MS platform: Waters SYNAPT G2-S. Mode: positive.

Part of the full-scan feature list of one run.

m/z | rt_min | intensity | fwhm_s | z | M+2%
939.834 | 17.64 | 2.5e5 | 12 | 1 | -
955.808 | 17.64 | 2.4e5 | 12 | 1 | -
635.596 | 17.64 | 2.3e5 | 26 | 1 | 8
607.565 | 17.64 | 2.2e5 | 12 | 1 | -
913.818 | 17.64 | 2.0e5 | 9 | 1 | -
661.612 | 17.64 | 1.9e5 | 23 | 1 | -
929.792 | 17.64 | 1.7e5 | 9 | 1 | -
986.911 | 17.64 | 6.4e4 | 15 | 1 | -
687.628 | 17.64 | 3.3e4 | 23 | 1 | -
1007.840 | 17.64 | 2.5e4 | 12 | 1 | -
991.866 | 17.64 | 2.3e4 | 12 | - | -
663.628 | 17.69 | 5.2e5 | 26 | 1 | 7
960.895 | 17.69 | 3.3e5 | 15 | 1 | -
689.643 | 17.69 | 2.1e5 | 23 | 1 | -
965.849 | 17.69 | 1.1e5 | 15 | 1 | -
981.824 | 17.69 | 1.1e5 | 15 | 1 | -
425.399 | 17.69 | 2.1e4 | 34 | - | -
948.895 | 17.74 | 7.1e5 | 12 | 1 | -
922.879 | 17.74 | 3.7e5 | 9 | 1 | -
649.613 | 17.74 | 2.6e5 | 24 | 1 | -
953.850 | 17.74 | 2.2e5 | 12 | 1 | -
969.824 | 17.74 | 2.0e5 | 12 | 1 | -
927.834 | 17.74 | 1.4e5 | 12 | 1 | 19
943.809 | 17.74 | 1.3e5 | 12 | 1 | -
676.631 | 17.74 | 5.8e4 | 29 | - | -
974.911 | 17.79 | 1.9e5 | 14 | 1 | -
979.866 | 17.79 | 6.5e4 | 17 | - | -
995.840 | 17.79 | 6.5e4 | 17 | - | -
1000.926 | 17.79 | 3.0e4 | 14 | - | -
962.910 | 17.84 | 5.2e5 | 14 | 1 | -
936.894 | 17.84 | 5.2e5 | 14 | 1 | 15
941.850 | 17.84 | 1.8e5 | 14 | 1 | 16
988.927 | 17.84 | 1.8e5 | 11 | 1 | -
957.825 | 17.84 | 1.7e5 | 14 | 1 | 22
967.865 | 17.84 | 1.6e5 | 14 | 1 | -
983.840 | 17.84 | 1.6e5 | 14 | 1 | -
1009.856 | 17.84 | 5.9e4 | 17 | - | -
1014.941 | 17.84 | 4.2e4 | 14 | 1 | -
715.659 | 17.84 | 2.3e4 | 23 | - | -
950.910 | 17.92 | 3.8e5 | 11 | 1 | -
971.840 | 17.92 | 1.2e5 | 11 | 1 | -
955.866 | 17.92 | 1.2e5 | 11 | 1 | -
993.879 | 17.92 | 5.9e4 | 14 | 1 | -
976.926 | 17.97 | 3.6e5 | 14 | 1 | -
677.643 | 17.97 | 3.3e5 | 26 | 1 | 9
997.856 | 17.97 | 1.3e5 | 14 | 1 | -
981.882 | 17.97 | 1.2e5 | 14 | 1 | -
1002.942 | 17.97 | 1.1e5 | 14 | 1 | -
703.659 | 17.97 | 1.1e5 | 23 | 1 | -
691.659 | 18.07 | 3.7e5 | 23 | 1 | 9
964.927 | 18.07 | 3.2e5 | 12 | 1 | -
990.943 | 18.07 | 2.8e5 | 12 | 1 | -
1016.958 | 18.07 | 1.3e5 | 12 | 1 | -
717.675 | 18.07 | 1.2e5 | 23 | 1 | -
985.856 | 18.07 | 1.1e5 | 12 | 1 | -
969.881 | 18.07 | 1.1e5 | 12 | 1 | -
1011.872 | 18.07 | 1.0e5 | 12 | 1 | -
995.898 | 18.07 | 9.7e4 | 12 | 1 | -
1037.888 | 18.07 | 4.6e4 | 12 | - | -
1021.913 | 18.07 | 4.4e4 | 12 | 1 | -
1042.973 | 18.07 | 4.3e4 | 12 | - | -
1068.989 | 18.07 | 2.5e4 | 20 | - | -
743.691 | 18.07 | 2.2e4 | 23 | 1 | -
978.941 | 18.17 | 1.4e5 | 12 | 1 | -
1004.958 | 18.17 | 1.3e5 | 12 | 1 | -
705.676 | 18.17 | 1.2e5 | 26 | 1 | 11
1030.973 | 18.17 | 6.1e4 | 12 | 1 | -
983.896 | 18.17 | 5.3e4 | 12 | 1 | -
999.870 | 18.17 | 5.2e4 | 15 | 1 | -
1025.887 | 18.17 | 4.7e4 | 12 | - | -
1009.913 | 18.17 | 4.4e4 | 12 | 1 | -
731.691 | 18.17 | 3.9e4 | 26 | 1 | -
891.806 | 18.17 | 3.4e4 | 23 | - | -
759.723 | 18.17 | 2.3e4 | 23 | - | -
733.706 | 18.22 | 3.1e4 | 23 | 1 | -
719.690 | 18.27 | 1.1e5 | 23 | 1 | 11
1018.973 | 18.27 | 1.0e5 | 14 | 1 | -
992.957 | 18.27 | 1.0e5 | 14 | 1 | -
1044.990 | 18.27 | 8.3e4 | 14 | 1 | -
745.706 | 18.27 | 5.0e4 | 26 | 1 | -
1013.887 | 18.27 | 4.5e4 | 9 | 1 | -
773.737 | 18.27 | 4.4e4 | 23 | 1 | -
997.912 | 18.27 | 4.3e4 | 14 | 1 | -
1039.903 | 18.27 | 4.1e4 | 9 | - | -
1023.928 | 18.27 | 3.8e4 | 14 | 1 | -
1071.005 | 18.27 | 3.7e4 | 9 | - | -
771.721 | 18.27 | 2.8e4 | 23 | 1 | -
799.752 | 18.27 | 2.1e4 | 20 | 1 | -
1032.988 | 18.33 | 4.7e4 | 14 | - | -
1006.969 | 18.33 | 3.9e4 | 20 | 1 | -
1059.004 | 18.33 | 3.1e4 | 17 | - | -
747.720 | 18.33 | 2.9e4 | 26 | 1 | -
1037.942 | 18.33 | 2.0e4 | 17 | - | -
1011.924 | 18.33 | 1.7e4 | 23 | - | -
1047.005 | 18.45 | 5.6e4 | 14 | 1 | -
1073.021 | 18.45 | 4.5e4 | 14 | - | -
1020.986 | 18.45 | 3.8e4 | 20 | - | -
1067.932 | 18.45 | 2.4e4 | 17 | - | -
1051.958 | 18.45 | 2.2e4 | 20 | 1 | -
1093.950 | 18.45 | 2.1e4 | 14 | - | -
1099.034 | 18.45 | 1.8e4 | 17 | - | -
1041.914 | 18.45 | 1.8e4 | 17 | - | -
1025.942 | 18.45 | 1.8e4 | 29 | 1 | -
801.767 | 18.45 | 1.7e4 | 26 | - | -
919.835 | 18.50 | 2.6e4 | 29 | - | -
775.751 | 18.50 | 1.9e4 | 26 | 1 | -
1061.019 | 18.56 | 2.8e4 | 20 | - | -
1035.003 | 18.56 | 2.5e4 | 12 | - | -
311.164 | 18.56 | 2.0e4 | 370 | - | -
789.769 | 18.56 | 1.6e4 | 18 | - | -
1075.035 | 18.61 | 2.9e4 | 12 | - | -
1049.016 | 18.66 | 2.3e4 | 18 | - | -
803.784 | 18.66 | 1.5e4 | 17 | - | -
1063.034 | 18.71 | 2.2e4 | 18 | - | -
701.494 | 18.99 | 2.6e4 | 353 | 1 | -
679.512 | 19.04 | 2.2e4 | 382 | 1 | -
195.036 | 19.09 | 2.0e5 | 306 | 1 | -
360.362 | 19.09 | 2.7e4 | 373 | 1 | -
355.070 | 19.14 | 4.6e4 | 67 | 1 | 18
237.083 | 19.14 | 4.2e4 | 90 | - | -
116.968 | 19.14 | 3.1e4 | 370 | - | -
228.106 | 19.14 | 3.0e4 | 127 | 1 | -
429.089 | 19.14 | 2.9e4 | 67 | 1 | 26
281.051 | 19.14 | 1.8e4 | 70 | 1 | -
332.331 | 19.24 | 5.1e4 | 373 | 1 | -
441.298 | 19.24 | 5.1e4 | 148 | 1 | -
413.266 | 19.29 | 8.8e4 | 139 | 1 | -
429.240 | 19.37 | 3.9e4 | 104 | 1 | -
457.272 | 19.37 | 2.8e4 | 113 | 1 | 25
168.150 | 19.52 | 2.4e4 | 24 | 1 | -
